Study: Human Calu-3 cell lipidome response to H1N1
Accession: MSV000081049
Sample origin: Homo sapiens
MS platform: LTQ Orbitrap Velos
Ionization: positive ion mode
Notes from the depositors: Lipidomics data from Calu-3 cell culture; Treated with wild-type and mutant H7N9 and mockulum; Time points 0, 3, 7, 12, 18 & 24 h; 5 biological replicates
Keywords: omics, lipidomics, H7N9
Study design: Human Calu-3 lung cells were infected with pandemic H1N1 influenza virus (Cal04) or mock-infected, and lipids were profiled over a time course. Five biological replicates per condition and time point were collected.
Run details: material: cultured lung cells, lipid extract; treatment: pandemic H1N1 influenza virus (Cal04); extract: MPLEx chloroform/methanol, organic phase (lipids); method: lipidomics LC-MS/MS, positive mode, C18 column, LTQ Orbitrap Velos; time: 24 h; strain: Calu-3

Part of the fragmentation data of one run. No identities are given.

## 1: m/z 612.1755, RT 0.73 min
    mass/charge  norm. int. [%]
       267.0526               3
       355.0277              49
       356.0843              33
       357.0214             100
       371.2135               5
       373.0526               5
       505.1929               4
       548.6506               4
       567.8996               3
       570.7567               4
       571.7601               4
       576.0589               3
       579.1447              12
       594.9918              11

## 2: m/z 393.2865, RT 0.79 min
    mass/charge  norm. int. [%]
       113.0812              32
       114.1322              24
       149.0353             100
       149.9964              67
       150.9946              27
       262.1075              22
       279.2985              28
       280.2991              46
       281.1644              99
       352.8537              22
       365.8814              20
       375.1971              77
       376.1117              48
       385.0343              35

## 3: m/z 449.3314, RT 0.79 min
    mass/charge  norm. int. [%]
       109.0744              10
       138.9916               6
       179.0332              11
       181.0305               9
       318.8520               8
       320.8519              10
       358.8945              29
       359.8930               6
       360.8917              26
       405.2133               5
       407.7751               4
       408.7823               7
       409.7816             100
       419.7768              18

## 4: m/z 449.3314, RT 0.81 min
    mass/charge  norm. int. [%]
        99.0704              12
       235.1667              13
       250.1458              13
       261.1417              12
       284.9863              27
       292.9775              20
       297.0187              14
       303.2424              19
       308.1922              15
       388.9099              32
       410.9543              14
       431.1435              73
       432.0620             100
       433.0868              39

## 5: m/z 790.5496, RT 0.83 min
    mass/charge  norm. int. [%]
       510.6927              21
       529.0372              11
       549.7891              18
       592.3559              12
       605.7312             100
       629.0166              24
       648.4810              12
       677.8091               7
       710.4584              18
       746.6870              24
       754.7927              21
       763.8365              19
       772.7502              16
       773.4735              32

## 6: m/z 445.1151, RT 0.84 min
    mass/charge  norm. int. [%]
       117.0886               7
       129.8680               6
       138.9915              16
       179.0329              17
       205.0310               7
       236.1472               6
       316.8538              68
       322.3687               7
       326.8462              22
       341.0135              11
       356.8957              62
       359.0243              23
       405.7854             100
       415.7829              13

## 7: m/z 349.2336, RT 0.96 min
    mass/charge  norm. int. [%]
       149.0425              34
       195.1097              14
       233.0242             100
       247.0850              41
       251.0889              15
       265.1344               9
       285.9472              10
       286.8690               9
       289.9205              11
       307.2585              20
       307.9971              13
       308.6868              10
       331.0791              55
       331.9936              11

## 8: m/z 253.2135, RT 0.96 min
    mass/charge  norm. int. [%]
       211.9095               8
       229.9208             100
       239.9159              30
       253.2126              16

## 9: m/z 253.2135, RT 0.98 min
    mass/charge  norm. int. [%]
       143.1567               5
       165.2111               8
       169.1202               4
       193.0927               7
       195.0829              10
       197.1756               4
       207.2321              14
       211.9107               4
       217.1567              32
       223.1778               7
       225.1674               8
       235.1155             100
       236.0591               7
       237.0130               4

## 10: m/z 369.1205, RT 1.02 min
    mass/charge  norm. int. [%]
       146.9895               7
       239.1671              13
       259.2646               6
       264.0794               5
       280.9824             100
       281.7024               4
       308.9366              12
       313.2072              10
       324.9598              18
       327.1088              88
       328.0732              14
       329.1351               5
       351.2435              62
       352.1709              15

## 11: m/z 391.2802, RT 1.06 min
    mass/charge  norm. int. [%]
        71.0787               8
       113.0647              26
       148.9692              83
       166.9548              19
       260.1419               4
       261.0797              22
       279.0927             100

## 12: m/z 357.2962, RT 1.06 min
    mass/charge  norm. int. [%]
       115.0376              30
       115.9624               3
       227.9223              11
       237.9183               4
       267.9642              31
       298.8425               4
       316.8542             100
       326.8492              26

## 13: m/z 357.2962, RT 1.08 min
    mass/charge  norm. int. [%]
       113.1321               8
       114.9562              34
       132.9606              24
       227.0658              19
       245.0683             100
       315.9131               9
       339.0580              14
       339.9096               7

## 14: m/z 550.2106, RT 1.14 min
    mass/charge  norm. int. [%]
       221.0317              26
       294.9861              19
       369.1111              28
       442.5308               4
       443.2656              17
       487.1004               4
       508.6201               5
       531.6354               7
       532.9867             100

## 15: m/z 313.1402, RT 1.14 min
    mass/charge  norm. int. [%]
        91.0533              19
       101.0581              27
       109.1003              34
       111.0429             100
       115.9631              24
       129.0534              68
       132.0447              16
       183.0989              56
       206.0217              15
       255.8868              39
       271.1618              41
       280.8080              76
       290.8038              49
       291.0755              18

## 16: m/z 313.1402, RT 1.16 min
    mass/charge  norm. int. [%]
        91.0761              14
       128.9278              14
       149.0340              17
       183.1694              55
       201.1765              15
       205.0125             100
       239.0047              25
       253.1170              29
       267.2459              23
       270.1301              15
       272.0375              22
       285.3576              26
       295.1692              95
       296.0960              30

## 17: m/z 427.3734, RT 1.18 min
    mass/charge  norm. int. [%]
       101.0586              49
       111.0428             100
       129.0531              69
       147.0630               4
       269.2079               7

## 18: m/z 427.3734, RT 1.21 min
    mass/charge  norm. int. [%]
       111.0482               5
       128.9573              13
       269.1543             100
       287.1650              24

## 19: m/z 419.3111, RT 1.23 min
    mass/charge  norm. int. [%]
        85.1076               7
       126.9794              67
       148.9545              16
       275.0673             100
       293.2155              42
       357.0372               4
       358.9244               4
       377.7242               6
       378.8582               7
       383.7157               3
       400.9023              11
       401.8762               5

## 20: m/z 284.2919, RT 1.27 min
    mass/charge  norm. int. [%]
        86.1216               5
        95.0938               5
       133.0921               5
       152.1086               6
       192.0196               4
       198.2351               6
       211.1945               3
       220.1768               4
       223.0721              10
       231.1182               8
       239.1932              22
       242.9514              10
       266.2189              44
       267.1734             100

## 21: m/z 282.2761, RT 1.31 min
    mass/charge  norm. int. [%]
        83.0554               6
       156.1575               6
       163.0363               4
       168.8930               5
       219.2639              10
       222.1402               9
       223.0163               5
       240.1142               9
       240.9853               5
       241.8849               7
       246.2771              13
       247.3085              47
       264.3213              19
       265.2427             100

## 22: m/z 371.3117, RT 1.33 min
    mass/charge  norm. int. [%]
       101.0587              40
       111.0429             100
       129.0532              93
       147.0635              13
       149.0425               8
       182.9144               4
       195.0336              17
       210.8958               3
       212.0500               4
       283.0416               4
       285.0067              13
       316.8508               4
       348.8986              10
       355.0650               7

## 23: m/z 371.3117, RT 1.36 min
    mass/charge  norm. int. [%]
       110.9486               5
       128.9745              24
       147.0482              27
       241.0255              26
       259.1380             100
       353.1288               4
       354.1911               3
       355.1470              24

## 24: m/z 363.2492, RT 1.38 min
    mass/charge  norm. int. [%]
       149.0208              25
       245.7997               3
       247.0597             100
       265.1532              15
       336.8751               3
       345.0636              23
       345.9731               7

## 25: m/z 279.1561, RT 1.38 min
    mass/charge  norm. int. [%]
        90.9639               9
        95.0844              11
       100.8735              11
       106.8831               9
       121.0996              14
       149.0218             100
       175.1443              10
       201.0457              17
       203.9792              10
       211.2450               9
       229.9207              23
       261.1424              11
       261.2185              17

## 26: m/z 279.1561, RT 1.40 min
    mass/charge  norm. int. [%]
       148.9766              26
       167.0249              12
       204.9540             100
       223.1414               3
       237.8732               6
       243.2328               4
       251.1254               4
       261.1542              19

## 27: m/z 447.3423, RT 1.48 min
    mass/charge  norm. int. [%]
       138.9897               5
       149.0215              20
       179.0336              18
       181.0315               6
       304.2969               4
       316.8561               5
       318.8526              10
       328.8454               5
       356.8967              20
       358.8945              47
       389.7831               5
       406.7832               4
       407.7840             100
       417.7784              26

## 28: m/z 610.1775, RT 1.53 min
    mass/charge  norm. int. [%]
       149.0430              19
       221.0815              29
       239.0918              10
       266.9947               5
       281.0477              16
       285.0059              25
       299.0576              17
       355.0654             100
       400.9799              11
       415.0326               8
       418.9897               6

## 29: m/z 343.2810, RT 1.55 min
    mass/charge  norm. int. [%]
       138.9912               5
       229.9205              12
       240.2303               7
       243.0960               5
       280.8065               5
       302.8409               3
       316.8552              12
       318.8530               3
       319.8544               9
       320.8506             100
       330.8463              29

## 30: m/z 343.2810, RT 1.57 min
    mass/charge  norm. int. [%]
       113.0935               9
       119.0613              31
       177.0770               8
       211.0265               9
       227.0956               8
       231.1719             100
       240.1650              10
       243.0974              32
       283.0120              20
       287.1732               7
       299.0570               6
       301.8525               7
       325.1501              33
       325.9791              25

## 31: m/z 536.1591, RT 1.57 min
    mass/charge  norm. int. [%]
       147.0636              10
       149.0430              81
       167.0532              12
       221.0818              14
       223.0608              10
       227.9221               9
       281.0478              99
       299.0581             100
       326.9627              11
       341.0128              11
       344.9725              40
       359.0240              14
       407.7823               7
       415.0315              19

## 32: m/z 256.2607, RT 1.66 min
    mass/charge  norm. int. [%]
       141.9443              10
       161.0146              11
       181.1201              12
       182.1719              26
       197.0758              24
       198.1544              11
       210.1362              11
       211.1625              19
       214.9263              28
       215.9967              73
       220.2267              25
       238.2206              98
       239.1514             100
       239.8105              14

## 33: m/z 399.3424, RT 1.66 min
    mass/charge  norm. int. [%]
        98.9836               7
       101.0586              35
       101.0947               9
       111.0428              82
       119.8699               4
       129.0531              68
       143.0090              18
       199.0702             100
       207.9720               4
       255.1926              15
       299.1582              34
       367.7416              16
       371.1705               4
       377.7378              10

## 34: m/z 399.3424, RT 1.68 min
    mass/charge  norm. int. [%]
       128.9672              15
       199.0490              16
       255.1138              95
       273.1517              19
       299.1627             100
       339.8244               3
       355.0931               3
       358.8728               3
       381.0511               7
       382.0912               8

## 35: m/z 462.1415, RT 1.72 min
    mass/charge  norm. int. [%]
       289.1188               5
       399.0335              11
       401.9654               4
       420.7533               8
       443.8632              11
       445.1046             100

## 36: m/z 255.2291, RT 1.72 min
    mass/charge  norm. int. [%]
        95.0846              40
        97.1001              17
       109.1000              34
       121.0996              21
       123.1155              25
       135.1149              21
       149.1309              19
       219.2083              16
       227.9225              56
       231.9186              84
       237.1810              14
       237.2167              15
       241.9145              23
       255.2289             100

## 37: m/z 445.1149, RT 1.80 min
    mass/charge  norm. int. [%]
       341.1457               9
       382.1754               4
       383.1383               5
       384.7040               4
       415.1590               4
       426.3474               4
       427.0442              12
       428.4214              10
       429.0840             100

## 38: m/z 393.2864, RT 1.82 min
    mass/charge  norm. int. [%]
       113.1443              54
       148.9824              49
       149.9795              61
       151.0147              48
       262.2289              30
       263.1090              40
       280.1449              72
       281.1801             100
       349.8878              32
       351.8573              29
       365.8874              30
       374.9303              81
       375.9398              88
       393.2865              24

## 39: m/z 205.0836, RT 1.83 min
    mass/charge  norm. int. [%]
       116.9499              17
       121.0993              20
       138.9908              16
       146.0328              57
       149.1299              17
       161.0564             100
       162.9271              17
       163.0021              23
       163.0345              38
       163.9656              44
       164.0444              23
       187.1081              27
       187.1458              29
       205.0852              84

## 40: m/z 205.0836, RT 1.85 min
    mass/charge  norm. int. [%]
       105.1126               8
       121.0797               9
       123.0998               7
       135.0630              24
       149.0546              22
       162.9442               6
       163.9433              50
       173.1130               8
       182.0374               5
       187.2104             100
       196.0453              21

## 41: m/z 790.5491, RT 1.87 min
    mass/charge  norm. int. [%]
       405.2318               5
       542.4062              11
       555.1051              10
       605.6656             100
       702.6182               8
       705.6027               8
       706.3252              12
       730.7372               9
       746.6718               5
       747.8029              11
       755.1787              16
       763.5624               8
       771.0276              12
       772.7307              18

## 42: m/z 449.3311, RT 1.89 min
    mass/charge  norm. int. [%]
       100.1121              13
       109.0361              13
       141.0961              10
       308.0917              17
       385.9161              12
       386.9928              17
       404.7373              26
       408.8920              22
       414.2760              14
       421.9918              13
       431.1745             100
       432.1137              36
       433.0687              20
       443.3070              38

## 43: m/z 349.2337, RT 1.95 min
    mass/charge  norm. int. [%]
       149.0516              33
       233.0884             100
       247.0952              92
       251.0784              28
       265.1332              19
       285.9431              12
       286.9079              11
       303.0142              12
       304.9681              11
       307.7758              27
       308.7840              10
       312.9619              18
       331.1455              46
       332.1540              22

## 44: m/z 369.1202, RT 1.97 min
    mass/charge  norm. int. [%]
       147.0630              10
       193.1483               5
       207.0562               5
       252.1846               7
       267.2188               5
       281.0860             100
       283.8958               5
       309.0302              14
       310.0233               7
       325.1333               4
       327.0599             100
       327.9674               6
       351.0800              48
       352.1733              15

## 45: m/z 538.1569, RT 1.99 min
    mass/charge  norm. int. [%]
       281.0999               7
       282.0725               6
       283.0924              10
       477.8243               4
       505.0537              34
       519.9261               4
       521.1436             100

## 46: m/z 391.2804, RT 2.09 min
    mass/charge  norm. int. [%]
       113.0614              30
       148.9468              91
       166.9474              21
       260.2614               4
       261.0717              24
       279.0931             100

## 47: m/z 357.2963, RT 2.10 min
    mass/charge  norm. int. [%]
       115.0376              34
       227.9224              14
       267.9644              34
       287.0037               5
       298.8417               5
       316.8542             100
       317.8579               5
       326.8494              33

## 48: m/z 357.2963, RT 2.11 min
    mass/charge  norm. int. [%]
       113.0372              10
       114.9799              36
       132.9496              23
       227.0797              22
       245.0991             100
       296.9344               3
       315.7801               6
       338.9104               9
       339.9861               9

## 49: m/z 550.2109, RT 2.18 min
    mass/charge  norm. int. [%]
       221.0056              23
       295.0499              16
       369.1407              34
       442.4554               5
       443.2181              25
       489.7245               6
       490.9161               5
       506.9950               3
       515.1754               5
       531.7690              13
       533.1199             100
       533.8146               4

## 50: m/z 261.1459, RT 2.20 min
    mass/charge  norm. int. [%]
       123.0658               7
       149.1905               6
       161.1212               9
       197.9809              21
       203.0631              17
       205.2440              17
       217.0354              24
       217.8633               6
       219.2773               9
       219.9256              17
       225.1879               9
       226.1180              11
       243.2405             100
       244.2436              16

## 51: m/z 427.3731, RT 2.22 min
    mass/charge  norm. int. [%]
       101.0587              42
       111.0428             100
       129.0531              66
       147.0632               6
       269.2079               6

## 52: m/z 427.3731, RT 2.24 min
    mass/charge  norm. int. [%]
       110.9890               4
       128.9540              13
       269.1336             100
       287.1253              23

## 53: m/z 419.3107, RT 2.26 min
    mass/charge  norm. int. [%]
        85.1206               7
       127.0192              40
       148.9480              11
       166.9756               3
       275.0530             100
       293.1111              39
       345.3155               3
       377.9135               4
       378.8852               4
       391.8839               5
       400.9474              15
       401.9279              11

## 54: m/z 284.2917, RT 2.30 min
    mass/charge  norm. int. [%]
       157.1493               7
       174.9850               7
       186.0185              12
       208.0988               8
       222.9334              13
       239.0970              21
       240.0034               7
       242.9556              12
       243.8487               6
       248.1180              10
       248.9949              17
       266.1627             100
       267.1845              90
       267.8636              11

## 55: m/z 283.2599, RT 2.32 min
    mass/charge  norm. int. [%]
       151.1530               5
       169.1540               7
       171.2106               5
       177.1045               9
       199.2493               7
       213.1646               6
       222.9673              14
       227.0172               8
       237.2155              15
       241.2241              19
       247.2401              27
       248.2518              11
       265.1643             100
       266.2794              21

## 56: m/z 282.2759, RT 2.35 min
    mass/charge  norm. int. [%]
       122.0776               7
       128.0773               8
       167.0539               9
       170.1217              11
       198.1818               8
       212.1436               6
       219.0622              13
       221.7906               8
       223.1096               8
       226.1642              11
       246.2174               7
       247.1769              54
       264.2902              22
       265.2718             100

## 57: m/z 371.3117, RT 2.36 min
    mass/charge  norm. int. [%]
       101.0587              43
       111.0428             100
       129.0532              77
       138.9909               5
       147.0638              14
       149.0427               9
       195.0341              15
       218.2512               3
       255.0257               5
       285.0071              13
       301.0602               5
       316.8504               7
       355.0658               7
       361.9584               6

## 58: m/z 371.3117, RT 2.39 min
    mass/charge  norm. int. [%]
       111.0630               4
       128.9905              24
       147.0201              21
       241.0983              32
       259.1456             100
       353.0650               7
       354.2892               4
       355.1600              22

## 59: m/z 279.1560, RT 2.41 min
    mass/charge  norm. int. [%]
       149.0309              17
       166.9158               9
       202.9453               3
       205.0164             100
       235.0655               6
       261.2150              28
       261.9000               4

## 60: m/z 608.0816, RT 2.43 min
    mass/charge  norm. int. [%]
       137.9592              23
       144.0649               4
       168.0721               5
       186.0516              13
       204.0400             100
       250.9653               3
       404.9898              73
       547.8533               4
       590.1258              10
       591.2990              10
